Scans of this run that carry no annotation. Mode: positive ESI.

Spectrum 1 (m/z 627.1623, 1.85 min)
++++ > 50 %: m/z 433.082, 415.072
+++ 15–50 %: m/z 313.040, 401.057, 299.023, 383.046, 325.040
++ 4–15 %: m/z 275.024, 317.034, 281.014, 257.013, 331.049, 289.040, 397.063, 339.056, 426.065, 343.052, 329.034, 239.004, 556.569, 339.016, 244.825

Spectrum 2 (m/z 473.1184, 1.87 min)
++++ > 50 %: m/z 297.049
+++ 15–50 %: m/z 279.039
++ 4–15 %: m/z 269.054, 427.112, 251.044, 473.117, 315.060
+ ≤ 4 %: m/z 191.041, 320.065

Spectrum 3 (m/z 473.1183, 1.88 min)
++++ > 50 %: m/z 297.049
+++ 15–50 %: m/z 279.038, 269.055
++ 4–15 %: m/z 427.111, 152.057, 473.118, 251.045, 315.061, 167.170, 260.280

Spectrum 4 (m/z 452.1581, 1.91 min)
++++ > 50 %: m/z 434.145, 121.065
+++ 15–50 %: m/z 416.134, 368.113, 153.018, 246.112, 282.134
++ 4–15 %: m/z 302.102, 452.155, 264.123, 150.091, 138.091, 122.060, 398.123
+ ≤ 4 %: m/z 126.055, 290.102, 148.076, 380.114

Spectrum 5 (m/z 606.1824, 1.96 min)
++++ > 50 %: m/z 121.065
+++ 15–50 %: m/z 290.102, 273.076
+ ≤ 4 %: m/z 153.019, 308.113

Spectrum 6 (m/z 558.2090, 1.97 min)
++++ > 50 %: m/z 121.065, 290.102
+++ 15–50 %: m/z 269.113, 273.076
++ 4–15 %: m/z 211.108, 153.018
+ ≤ 4 %: m/z 308.113

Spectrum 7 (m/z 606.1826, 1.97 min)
++++ > 50 %: m/z 121.065, 290.102
+++ 15–50 %: m/z 273.075
++ 4–15 %: m/z 153.018, 308.113

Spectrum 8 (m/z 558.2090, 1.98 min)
++++ > 50 %: m/z 121.065, 290.102
+++ 15–50 %: m/z 269.113, 273.076
++ 4–15 %: m/z 211.108
+ ≤ 4 %: m/z 308.112, 153.019

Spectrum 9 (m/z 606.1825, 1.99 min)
++++ > 50 %: m/z 121.065, 290.102
+++ 15–50 %: m/z 273.075
++ 4–15 %: m/z 153.019

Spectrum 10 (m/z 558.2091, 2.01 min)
++++ > 50 %: m/z 121.065, 290.102
+++ 15–50 %: m/z 269.113, 273.076
++ 4–15 %: m/z 211.107, 308.113
+ ≤ 4 %: m/z 153.018

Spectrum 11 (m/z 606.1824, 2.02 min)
++++ > 50 %: m/z 121.065
+++ 15–50 %: m/z 290.102, 273.076
++ 4–15 %: m/z 153.019
+ ≤ 4 %: m/z 308.112

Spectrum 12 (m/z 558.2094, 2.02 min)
++++ > 50 %: m/z 121.065, 290.102
+++ 15–50 %: m/z 269.113, 273.076
++ 4–15 %: m/z 211.108, 308.113, 153.018

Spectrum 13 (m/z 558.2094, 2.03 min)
++++ > 50 %: m/z 121.065, 290.102
+++ 15–50 %: m/z 269.113, 273.076
++ 4–15 %: m/z 211.108, 153.019, 308.113

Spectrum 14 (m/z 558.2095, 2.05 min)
++++ > 50 %: m/z 121.065, 290.102
+++ 15–50 %: m/z 269.113, 273.076
++ 4–15 %: m/z 211.108, 153.019
+ ≤ 4 %: m/z 504.172

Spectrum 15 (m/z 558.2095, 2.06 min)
++++ > 50 %: m/z 121.065, 290.102
+++ 15–50 %: m/z 269.113, 273.076
++ 4–15 %: m/z 211.107, 153.019
+ ≤ 4 %: m/z 308.113, 536.256, 130.081, 66.075, 193.985, 52.978

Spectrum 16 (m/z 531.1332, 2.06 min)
++++ > 50 %: m/z 369.079, 531.131
++ 4–15 %: m/z 185.043, 339.074, 357.151
+ ≤ 4 %: m/z 485.490, 153.018

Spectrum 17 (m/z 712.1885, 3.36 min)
++++ > 50 %: m/z 153.018, 379.082
+++ 15–50 %: m/z 299.051, 414.118, 396.107
++ 4–15 %: m/z 299.082, 397.091, 111.044, 287.054, 83.050, 366.807, 69.034, 223.024, 129.055
+ ≤ 4 %: m/z 105.059, 154.026, 68.958

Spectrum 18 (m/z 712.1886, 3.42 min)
++++ > 50 %: m/z 153.018, 379.081
+++ 15–50 %: m/z 299.051, 414.117, 396.108
++ 4–15 %: m/z 397.091, 111.044, 299.083, 221.044, 378.095, 263.056, 287.057
+ ≤ 4 %: m/z 329.067, 325.070, 83.050, 223.024, 209.073, 549.293, 129.055, 82.916, 69.034, 82.103

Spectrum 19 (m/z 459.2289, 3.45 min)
++++ > 50 %: m/z 230.118
++ 4–15 %: m/z 121.065, 110.060

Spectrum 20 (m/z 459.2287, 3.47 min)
++++ > 50 %: m/z 230.117
++ 4–15 %: m/z 121.065, 110.060

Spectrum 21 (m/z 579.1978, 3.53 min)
++++ > 50 %: m/z 121.065
+++ 15–50 %: m/z 290.102, 273.076
++ 4–15 %: m/z 153.018
+ ≤ 4 %: m/z 393.098, 409.093, 271.060, 308.113, 127.039

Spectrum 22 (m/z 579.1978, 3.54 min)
++++ > 50 %: m/z 121.065
+++ 15–50 %: m/z 290.102, 273.076
++ 4–15 %: m/z 153.018, 409.091, 336.415, 393.097
+ ≤ 4 %: m/z 271.060, 123.044, 127.039, 139.039, 273.103, 225.159

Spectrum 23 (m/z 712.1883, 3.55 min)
++++ > 50 %: m/z 153.018, 379.081
+++ 15–50 %: m/z 299.050, 414.118, 396.108
++ 4–15 %: m/z 299.081, 315.050, 111.044, 397.090, 83.050, 378.097, 197.008, 329.064, 325.070
+ ≤ 4 %: m/z 221.045, 129.055, 69.034, 287.055, 506.142, 263.055, 223.024, 245.045

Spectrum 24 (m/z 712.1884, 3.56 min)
++++ > 50 %: m/z 153.018, 379.081
+++ 15–50 %: m/z 299.050, 414.118, 396.108
++ 4–15 %: m/z 299.081, 397.091, 111.044, 83.050, 329.065, 315.050
+ ≤ 4 %: m/z 197.008, 336.416, 245.045, 378.096, 129.055, 221.044, 223.024, 325.071, 263.056, 287.055, 488.135

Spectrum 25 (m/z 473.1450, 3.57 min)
++++ > 50 %: m/z 230.070, 248.081
+++ 15–50 %: m/z 292.070, 473.146, 455.133, 311.051, 212.060, 274.059
++ 4–15 %: m/z 385.165, 429.153, 82.922, 313.145, 121.065, 82.041

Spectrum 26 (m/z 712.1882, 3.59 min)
++++ > 50 %: m/z 153.018, 379.081
+++ 15–50 %: m/z 299.050, 414.118, 396.108
++ 4–15 %: m/z 299.081, 111.045, 397.094, 378.098, 329.065, 83.050, 325.070, 129.055, 221.045, 197.008
+ ≤ 4 %: m/z 69.034, 245.045, 287.054, 223.024, 263.055, 506.143

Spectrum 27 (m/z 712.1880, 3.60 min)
++++ > 50 %: m/z 153.018, 379.081
+++ 15–50 %: m/z 299.050, 414.118, 396.108
++ 4–15 %: m/z 299.081, 111.044, 397.092, 329.067, 83.050, 325.070, 197.008, 69.034, 129.055
+ ≤ 4 %: m/z 245.044, 263.055, 414.066, 287.054, 221.043

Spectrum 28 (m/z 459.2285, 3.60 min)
++++ > 50 %: m/z 230.117
++ 4–15 %: m/z 121.065, 110.060

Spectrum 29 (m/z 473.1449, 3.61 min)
++++ > 50 %: m/z 230.070, 248.081
+++ 15–50 %: m/z 292.070, 274.061, 455.135
++ 4–15 %: m/z 385.163, 212.060, 311.052, 372.059, 339.159, 429.158, 411.143, 205.072, 313.144, 134.044
+ ≤ 4 %: m/z 170.100, 383.150, 159.035, 253.087, 389.088, 153.019, 121.065

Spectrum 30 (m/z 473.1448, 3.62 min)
++++ > 50 %: m/z 230.070, 248.080
+++ 15–50 %: m/z 473.147, 205.072, 292.071, 212.059, 311.053
++ 4–15 %: m/z 274.060, 385.165, 455.134, 153.018, 128.870

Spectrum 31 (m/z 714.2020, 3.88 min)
++++ > 50 %: m/z 398.123, 153.018, 363.086
+++ 15–50 %: m/z 380.114, 283.060, 327.086, 271.060, 381.096, 299.079
++ 4–15 %: m/z 472.139, 379.082, 362.104, 309.075, 336.086, 111.044, 238.108, 416.125, 83.050, 95.050, 307.061, 490.148, 308.069

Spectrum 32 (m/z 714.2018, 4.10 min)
++++ > 50 %: m/z 398.123, 153.018, 363.086
+++ 15–50 %: m/z 380.113, 283.060, 327.086, 271.060, 299.078
++ 4–15 %: m/z 381.094, 472.139, 309.074, 307.059, 379.080, 416.126, 257.081, 362.103, 83.050, 111.044, 430.127
+ ≤ 4 %: m/z 508.160, 128.071, 415.119

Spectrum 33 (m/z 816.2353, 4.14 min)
++++ > 50 %: m/z 153.018, 500.155, 398.123
+++ 15–50 %: m/z 482.146, 518.166, 299.076, 422.123
++ 4–15 %: m/z 379.080, 816.231, 405.101, 746.350, 380.116, 83.050, 480.318, 433.187, 152.934

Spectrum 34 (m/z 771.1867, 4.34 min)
++++ > 50 %: m/z 419.087, 437.098, 153.018
+++ 15–50 %: m/z 394.092, 327.050, 141.066, 395.076, 420.071, 299.054, 315.050, 455.108, 413.087, 299.078
++ 4–15 %: m/z 473.117, 352.082, 287.055, 456.092, 111.044, 439.136, 353.066, 83.050
+ ≤ 4 %: m/z 483.110

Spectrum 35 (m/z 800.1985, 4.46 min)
++++ > 50 %: m/z 153.018, 313.070
+++ 15–50 %: m/z 156.066, 299.077, 502.134, 174.076, 311.055, 440.097, 397.091, 283.059
++ 4–15 %: m/z 386.087, 329.065, 111.044, 484.127, 379.081, 162.076, 746.256, 466.155, 422.087, 245.045, 69.034, 263.055

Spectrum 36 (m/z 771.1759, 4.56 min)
++++ > 50 %: m/z 771.174, 483.111
+++ 15–50 %: m/z 153.018, 419.086, 437.099, 473.112
++ 4–15 %: m/z 299.081, 287.054, 311.054, 141.066, 394.092, 395.074, 455.104, 321.057, 337.054, 412.101, 327.049, 111.044, 413.086, 315.050, 420.071, 345.061

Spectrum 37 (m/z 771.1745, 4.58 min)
++++ > 50 %: m/z 771.173, 483.111
+++ 15–50 %: m/z 153.018, 419.088, 437.096, 141.066
++ 4–15 %: m/z 394.091, 299.076, 420.071, 395.076, 311.053, 327.049, 287.055, 315.050, 321.056, 473.106, 747.544, 455.104, 483.046, 352.080, 353.067
+ ≤ 4 %: m/z 307.344

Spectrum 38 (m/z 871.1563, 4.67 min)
++++ > 50 %: m/z 153.018, 359.076
+++ 15–50 %: m/z 341.066, 385.055, 299.077, 403.066, 339.050
++ 4–15 %: m/z 367.045, 555.078, 325.034, 357.060, 111.044, 313.069, 83.050
+ ≤ 4 %: m/z 223.023, 221.045, 511.086, 573.087, 245.044, 129.055, 69.034, 329.067

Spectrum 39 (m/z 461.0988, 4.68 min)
++++ > 50 %: m/z 417.108, 461.097
++ 4–15 %: m/z 153.018, 239.081, 85.031, 375.097, 71.051
+ ≤ 4 %: m/z 129.057, 351.203, 315.075, 265.063, 121.067

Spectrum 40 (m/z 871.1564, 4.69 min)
++++ > 50 %: m/z 153.018
+++ 15–50 %: m/z 359.076, 341.065, 299.077, 385.055, 403.066
++ 4–15 %: m/z 339.050, 367.045, 555.078, 325.034, 111.045, 511.088, 69.034
+ ≤ 4 %: m/z 83.050, 573.085, 357.061, 129.055, 313.070, 221.044, 323.053, 197.008, 245.044

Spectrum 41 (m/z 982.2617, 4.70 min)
++++ > 50 %: m/z 652.166, 482.144, 153.018
+++ 15–50 %: m/z 634.155, 464.134, 396.106, 950.233
++ 4–15 %: m/z 299.075, 465.117, 436.140, 982.262, 478.150, 351.085, 446.124, 447.107, 111.044, 368.114, 83.050, 419.114, 379.082
+ ≤ 4 %: m/z 684.187, 500.155

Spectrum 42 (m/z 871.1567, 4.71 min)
++++ > 50 %: m/z 153.018
+++ 15–50 %: m/z 359.076, 341.065, 403.066, 299.078, 385.055
++ 4–15 %: m/z 555.077, 339.050, 367.045, 325.035, 573.088, 511.089, 111.044, 221.044, 69.034, 129.054, 357.060, 83.050
+ ≤ 4 %: m/z 223.023, 245.045, 329.067, 746.252

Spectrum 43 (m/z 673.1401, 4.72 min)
++++ > 50 %: m/z 153.018, 357.060, 313.070
+++ 15–50 %: m/z 299.076, 283.060
++ 4–15 %: m/z 339.050, 311.055, 111.045, 245.044, 375.071, 129.055, 197.008, 69.034, 83.050
+ ≤ 4 %: m/z 221.045, 263.055, 223.023

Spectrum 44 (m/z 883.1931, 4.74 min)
++++ > 50 %: m/z 153.018, 367.081
+++ 15–50 %: m/z 585.123, 299.077, 283.060, 397.092, 379.081, 349.070
++ 4–15 %: m/z 415.102, 337.070, 313.070, 111.044, 83.050, 567.113, 271.060, 361.071
+ ≤ 4 %: m/z 245.044, 129.055, 69.034, 197.008, 223.024, 221.044

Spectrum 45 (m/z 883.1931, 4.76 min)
++++ > 50 %: m/z 153.018
+++ 15–50 %: m/z 367.081, 299.077, 585.124, 397.092, 283.060, 379.081, 349.070
++ 4–15 %: m/z 415.103, 337.070, 313.070, 111.044, 271.060, 197.008, 567.115, 83.050
+ ≤ 4 %: m/z 549.100, 221.044, 263.055, 69.034, 129.055, 223.023

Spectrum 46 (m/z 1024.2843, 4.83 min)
++++ > 50 %: m/z 694.187, 524.166
+++ 15–50 %: m/z 1024.276, 992.253, 622.168, 676.177, 153.018
++ 4–15 %: m/z 438.129, 506.157, 112.087, 822.237, 507.138, 538.184, 708.198
+ ≤ 4 %: m/z 410.133, 452.145, 496.171, 478.161, 460.146, 480.138, 299.077, 747.702

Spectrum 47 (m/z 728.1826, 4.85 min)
++++ > 50 %: m/z 313.070
+++ 15–50 %: m/z 153.018, 430.113
++ 4–15 %: m/z 299.081, 351.085
+ ≤ 4 %: m/z 283.061, 111.044, 299.050, 368.076

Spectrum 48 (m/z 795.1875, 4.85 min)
++++ > 50 %: m/z 417.108, 461.098, 153.018
+++ 15–50 %: m/z 479.108
++ 4–15 %: m/z 299.076, 327.050, 299.052, 287.056
+ ≤ 4 %: m/z 111.044, 83.050, 310.046, 197.007, 69.034, 223.023

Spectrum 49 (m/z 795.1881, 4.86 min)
++++ > 50 %: m/z 417.108, 461.098
+++ 15–50 %: m/z 153.018, 479.108
++ 4–15 %: m/z 299.082, 327.050
+ ≤ 4 %: m/z 111.044, 299.051, 287.054, 83.050, 310.047, 69.034

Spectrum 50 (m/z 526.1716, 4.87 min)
++++ > 50 %: m/z 381.097
+++ 15–50 %: m/z 283.060
++ 4–15 %: m/z 295.060, 508.160, 128.071, 526.171, 379.080
+ ≤ 4 %: m/z 130.086, 395.076

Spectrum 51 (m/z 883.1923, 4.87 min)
++++ > 50 %: m/z 153.018
+++ 15–50 %: m/z 379.081, 313.070, 299.076, 337.070, 567.113
++ 4–15 %: m/z 585.124, 283.061, 367.080, 397.091, 415.103, 111.044, 361.071, 245.044, 83.050
+ ≤ 4 %: m/z 69.034, 197.008, 295.061, 221.044, 549.101, 323.090, 349.071

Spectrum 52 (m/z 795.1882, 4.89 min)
++++ > 50 %: m/z 417.108, 461.096
+++ 15–50 %: m/z 153.018, 479.108
++ 4–15 %: m/z 299.081, 327.051
+ ≤ 4 %: m/z 111.044, 287.055, 83.050, 245.045

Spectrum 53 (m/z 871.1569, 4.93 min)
++++ > 50 %: m/z 153.018
+++ 15–50 %: m/z 359.076, 573.087, 299.077, 341.066, 385.055, 403.066, 511.088, 555.076, 367.045
++ 4–15 %: m/z 325.034, 339.050, 313.071, 287.054, 111.044, 357.060, 83.050, 327.049
+ ≤ 4 %: m/z 69.034, 129.055, 197.007, 379.084

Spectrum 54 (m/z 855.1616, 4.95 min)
++++ > 50 %: m/z 153.018
+++ 15–50 %: m/z 343.081, 325.070, 369.060, 299.076, 387.071
++ 4–15 %: m/z 323.055, 351.050, 539.082, 309.039, 111.044, 297.076, 341.065, 83.050, 495.091
+ ≤ 4 %: m/z 221.044, 69.034, 197.008, 129.055, 263.055, 223.024, 245.044

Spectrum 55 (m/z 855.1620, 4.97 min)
++++ > 50 %: m/z 153.018, 343.081
+++ 15–50 %: m/z 325.070, 299.076, 369.060, 387.071
++ 4–15 %: m/z 323.055, 539.082, 351.049, 309.039, 111.044, 297.075, 341.065, 83.050, 495.093
+ ≤ 4 %: m/z 69.034, 129.055, 223.025, 313.070, 263.055, 221.044, 307.061

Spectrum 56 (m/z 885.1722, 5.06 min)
++++ > 50 %: m/z 153.018, 417.081
+++ 15–50 %: m/z 399.071, 367.044, 339.050, 325.034, 299.077, 569.093
++ 4–15 %: m/z 329.066, 385.054, 381.060, 341.065, 111.044, 83.049
+ ≤ 4 %: m/z 357.060, 69.034, 223.025, 245.044, 221.044, 129.055, 399.023, 327.051

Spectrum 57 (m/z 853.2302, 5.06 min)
++++ > 50 %: m/z 537.150, 153.018, 555.161
+++ 15–50 %: m/z 299.080, 519.140
++ 4–15 %: m/z 111.044, 251.101, 501.128, 287.054, 299.050, 83.050, 241.119
+ ≤ 4 %: m/z 509.156, 129.055, 197.008, 69.034, 263.054

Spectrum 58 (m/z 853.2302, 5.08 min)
++++ > 50 %: m/z 537.150, 555.161, 153.018
+++ 15–50 %: m/z 299.081
++ 4–15 %: m/z 519.142, 111.045, 251.102, 501.128, 287.055, 299.050, 241.118
+ ≤ 4 %: m/z 129.055, 83.050, 221.044, 509.156, 69.034, 223.024, 197.008

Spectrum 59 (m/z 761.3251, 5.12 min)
++++ > 50 %: m/z 413.086, 153.018
+++ 15–50 %: m/z 395.076, 129.055, 401.114, 299.081, 445.106, 688.295, 431.096
++ 4–15 %: m/z 463.120, 327.050, 299.050, 329.065, 427.105, 409.091, 369.061, 671.173, 688.795, 111.044, 615.137, 315.045, 147.065

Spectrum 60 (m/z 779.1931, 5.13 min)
++++ > 50 %: m/z 401.113, 445.103
+++ 15–50 %: m/z 153.018, 463.113
++ 4–15 %: m/z 299.076, 283.060, 311.054
+ ≤ 4 %: m/z 111.044, 271.060, 129.055, 221.044, 83.050, 294.052, 223.024

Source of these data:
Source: Mimosa
Mass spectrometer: Orbitrap Fusion
Study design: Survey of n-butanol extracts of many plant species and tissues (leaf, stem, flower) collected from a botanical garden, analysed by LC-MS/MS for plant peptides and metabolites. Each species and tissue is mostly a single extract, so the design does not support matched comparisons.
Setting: botanical garden, adult live plants
Data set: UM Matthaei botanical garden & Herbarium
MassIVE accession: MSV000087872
